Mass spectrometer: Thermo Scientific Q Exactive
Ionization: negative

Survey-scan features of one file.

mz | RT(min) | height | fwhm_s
194.906 | 15.29 | 5.4e5 | 44
96.938 | 15.31 | 3.1e5 | 6
97.000 | 15.32 | 3.7e5 | 6
274.872 | 15.33 | 2.2e5 | 47
125.900 | 15.33 | 1.8e5 | 3
97.001 | 15.34 | 3.2e5 | 2
252.924 | 15.36 | 1.6e5 | 59
95.980 | 15.43 | 3.5e5 | 140
97.000 | 15.51 | 3.2e5 | 4
125.900 | 15.54 | 1.8e5 | 18
73.029 | 15.61 | 7.7e5 | 196
356.103 | 15.61 | 1.4e5 | 30
96.940 | 15.64 | 2.1e5 | 2
97.000 | 15.67 | 3.7e5 | 6
96.938 | 15.67 | 2.9e5 | 4
98.974 | 15.70 | 3.5e5 | 4
222.134 | 15.74 | 3.6e5 | 29
98.974 | 15.76 | 3.4e5 | 1
98.974 | 15.80 | 3.8e5 | 2
96.940 | 15.80 | 2.3e5 | 4
97.000 | 15.81 | 4.5e5 | 6
125.900 | 15.81 | 1.9e5 | 15
98.974 | 15.82 | 3.9e5 | 2
96.939 | 15.86 | 4.7e5 | 20
97.001 | 15.87 | 4.1e5 | 2
97.000 | 15.89 | 4.7e5 | 2
194.937 | 15.89 | 1.8e5 | 38
352.890 | 15.90 | 1.8e5 | 47
97.001 | 15.90 | 3.6e5 | 2
98.974 | 15.91 | 4.2e5 | 5
197.895 | 15.91 | 2.3e5 | 22
96.939 | 15.93 | 4.8e5 | 5
98.974 | 15.96 | 4.4e5 | 3
96.938 | 15.97 | 5.0e5 | 3
390.900 | 15.98 | 3.3e5 | 36
178.884 | 15.98 | 1.4e5 | 22
98.974 | 15.99 | 4.5e5 | 1
98.974 | 16.01 | 4.7e5 | 2
96.999 | 16.02 | 3.9e5 | 2
125.900 | 16.02 | 1.7e5 | 10
96.939 | 16.05 | 5.1e5 | 3
72.009 | 16.07 | 2.2e5 | 2
98.974 | 16.07 | 4.8e5 | 9
72.009 | 16.10 | 2.2e5 | 13
97.000 | 16.14 | 5.2e5 | 14
96.939 | 16.18 | 4.9e5 | 3
97.001 | 16.18 | 2.9e5 | 2
159.015 | 16.19 | 2.6e5 | 139
512.822 | 16.19 | 1.3e5 | 33
98.974 | 16.20 | 4.2e5 | 1
97.000 | 16.22 | 5.0e5 | 3
334.880 | 16.22 | 3.3e5 | 45
98.974 | 16.22 | 4.2e5 | 4
236.902 | 16.23 | 1.6e5 | 111
96.939 | 16.24 | 4.7e5 | 4
135.051 | 16.24 | 4.3e5 | 21
125.900 | 16.24 | 1.3e5 | 6
135.045 | 16.25 | 1.8e5 | 307
94.972 | 16.26 | 2.8e5 | 58
122.033 | 16.26 | 2.0e5 | 36
97.000 | 16.27 | 4.5e5 | 3
92.975 | 16.27 | 7.7e5 | 74
129.056 | 16.27 | 4.8e5 | 220
103.040 | 16.27 | 3.7e5 | 22
171.103 | 16.27 | 3.6e5 | 5
98.025 | 16.27 | 3.3e5 | 23
143.071 | 16.27 | 2.3e5 | 162
157.087 | 16.27 | 1.8e5 | 287
131.071 | 16.27 | 1.4e5 | 45
150.002 | 16.27 | 1.3e5 | 554
87.009 | 16.28 | 5.7e5 | 155
314.880 | 16.28 | 1.7e5 | 101
254.913 | 16.28 | 8.0e5 | 132
96.939 | 16.30 | 4.5e5 | 7
96.999 | 16.30 | 2.5e5 | 2
123.902 | 16.30 | 3.2e5 | 9
134.895 | 16.30 | 2.1e5 | 14
98.967 | 16.30 | 1.2e5 | 17
72.009 | 16.31 | 2.0e5 | 6
97.001 | 16.32 | 2.3e5 | 2
106.041 | 16.35 | 5.3e5 | 7
97.000 | 16.36 | 4.1e5 | 6
98.974 | 16.36 | 3.8e5 | 4
96.939 | 16.38 | 3.9e5 | 4
98.974 | 16.38 | 3.4e5 | 3
96.940 | 16.39 | 3.1e5 | 3
106.041 | 16.40 | 4.7e5 | 2
123.902 | 16.40 | 2.7e5 | 2
146.966 | 16.40 | 1.3e5 | 3
98.974 | 16.43 | 3.0e5 | 1
132.946 | 16.43 | 2.6e5 | 10
97.000 | 16.43 | 3.7e5 | 2
156.927 | 16.44 | 4.2e5 | 2
96.938 | 16.44 | 3.6e5 | 4
76.970 | 16.44 | 2.4e5 | 2
157.055 | 16.46 | 4.4e5 | 2
97.001 | 16.46 | 2.9e5 | 2
95.980 | 16.46 | 2.8e5 | 17
156.929 | 16.47 | 5.7e5 | 3
299.002 | 16.49 | 1.4e5 | 12
83.025 | 16.49 | 3.5e5 | 11
76.970 | 16.49 | 2.7e5 | 13
232.902 | 16.50 | 8.7e5 | 12
330.879 | 16.50 | 5.4e5 | 8
157.055 | 16.50 | 7.2e5 | 2
196.926 | 16.50 | 3.5e5 | 10
116.960 | 16.50 | 3.2e5 | 10
97.001 | 16.50 | 2.9e5 | 2
294.921 | 16.50 | 1.6e5 | 8
298.861 | 16.50 | 1.2e5 | 7
236.861 | 16.51 | 8.5e5 | 7
156.929 | 16.51 | 6.7e5 | 2
132.946 | 16.51 | 4.7e5 | 11
141.072 | 16.51 | 2.4e5 | 2
127.001 | 16.51 | 1.9e5 | 2
134.926 | 16.51 | 1.3e5 | 10
142.975 | 16.52 | 8.2e5 | 12
296.882 | 16.52 | 3.6e5 | 7
143.970 | 16.52 | 1.8e5 | 11
394.859 | 16.52 | 1.3e5 | 5
195.950 | 16.52 | 1.3e5 | 9
192.957 | 16.53 | 8.9e5 | 9
256.947 | 16.53 | 8.4e5 | 8
252.892 | 16.53 | 5.3e5 | 6
196.945 | 16.53 | 3.7e5 | 11
296.901 | 16.53 | 2.5e5 | 6
392.880 | 16.53 | 1.8e5 | 8
238.859 | 16.53 | 1.8e5 | 7
116.978 | 16.53 | 1.8e5 | 9
334.838 | 16.53 | 1.5e5 | 6
157.053 | 16.54 | 9.9e5 | 8
212.957 | 16.54 | 6.6e5 | 8
160.949 | 16.54 | 5.1e5 | 11
310.934 | 16.54 | 5.1e5 | 8
256.966 | 16.54 | 4.6e5 | 9
290.935 | 16.54 | 2.9e5 | 8
230.913 | 16.54 | 2.6e5 | 9
390.900 | 16.54 | 1.8e5 | 6
134.943 | 16.54 | 1.6e5 | 11
216.994 | 16.54 | 1.5e5 | 9
139.976 | 16.55 | 1.4e5 | 10
318.864 | 16.56 | 3.5e5 | 5
412.883 | 16.56 | 2.1e5 | 6
272.895 | 16.56 | 1.9e5 | 6
354.924 | 16.56 | 1.7e5 | 8
222.885 | 16.56 | 1.5e5 | 6
112.986 | 16.56 | 7.7e5 | 4
276.853 | 16.56 | 1.7e5 | 3
194.908 | 16.56 | 1.7e5 | 4
258.945 | 16.56 | 1.3e5 | 8
92.025 | 16.56 | 1.3e5 | 7
260.879 | 16.57 | 3.2e5 | 5
334.895 | 16.57 | 2.7e5 | 6
378.885 | 16.57 | 2.4e5 | 6
97.001 | 16.57 | 2.0e5 | 2
282.887 | 16.57 | 1.5e5 | 6
314.905 | 16.57 | 9.3e5 | 6
392.937 | 16.57 | 3.8e5 | 7
280.908 | 16.57 | 3.3e5 | 6
214.939 | 16.57 | 2.6e5 | 7
374.926 | 16.57 | 2.5e5 | 7
255.971 | 16.57 | 1.9e5 | 9
134.973 | 16.57 | 1.8e5 | 7
338.950 | 16.57 | 1.6e5 | 7
416.898 | 16.57 | 1.5e5 | 5
157.986 | 16.57 | 1.3e5 | 2
378.903 | 16.57 | 1.2e5 | 6
302.890 | 16.58 | 5.8e5 | 5
376.906 | 16.58 | 5.7e5 | 6
238.916 | 16.58 | 2.4e5 | 6
400.867 | 16.58 | 1.8e5 | 5
304.869 | 16.58 | 1.5e5 | 3
216.928 | 16.58 | 6.9e5 | 8
296.958 | 16.58 | 2.5e5 | 8
116.973 | 16.59 | 7.3e5 | 3
244.905 | 16.59 | 3.5e5 | 7
326.851 | 16.59 | 1.3e5 | 4
240.890 | 16.59 | 1.3e5 | 4
100.986 | 16.59 | 5.8e5 | 4
264.934 | 16.59 | 2.7e5 | 7
120.035 | 16.59 | 1.6e5 | 36
118.952 | 16.59 | 1.4e5 | 9
204.913 | 16.60 | 8.1e5 | 6
178.934 | 16.60 | 4.7e5 | 6
256.921 | 16.60 | 2.9e5 | 7
158.939 | 16.60 | 1.6e5 | 4
157.053 | 16.60 | 8.9e5 | 3
318.921 | 16.60 | 7.8e5 | 6
144.975 | 16.60 | 5.7e5 | 4
116.929 | 16.60 | 5.6e5 | 5
280.927 | 16.60 | 4.2e5 | 6
396.908 | 16.60 | 4.1e5 | 7
458.909 | 16.60 | 3.2e5 | 8
180.952 | 16.60 | 3.0e5 | 8
114.936 | 16.60 | 2.4e5 | 4
460.888 | 16.60 | 2.0e5 | 4
418.890 | 16.60 | 1.7e5 | 5
322.892 | 16.60 | 1.6e5 | 5
338.866 | 16.60 | 1.4e5 | 5
310.878 | 16.60 | 1.4e5 | 5
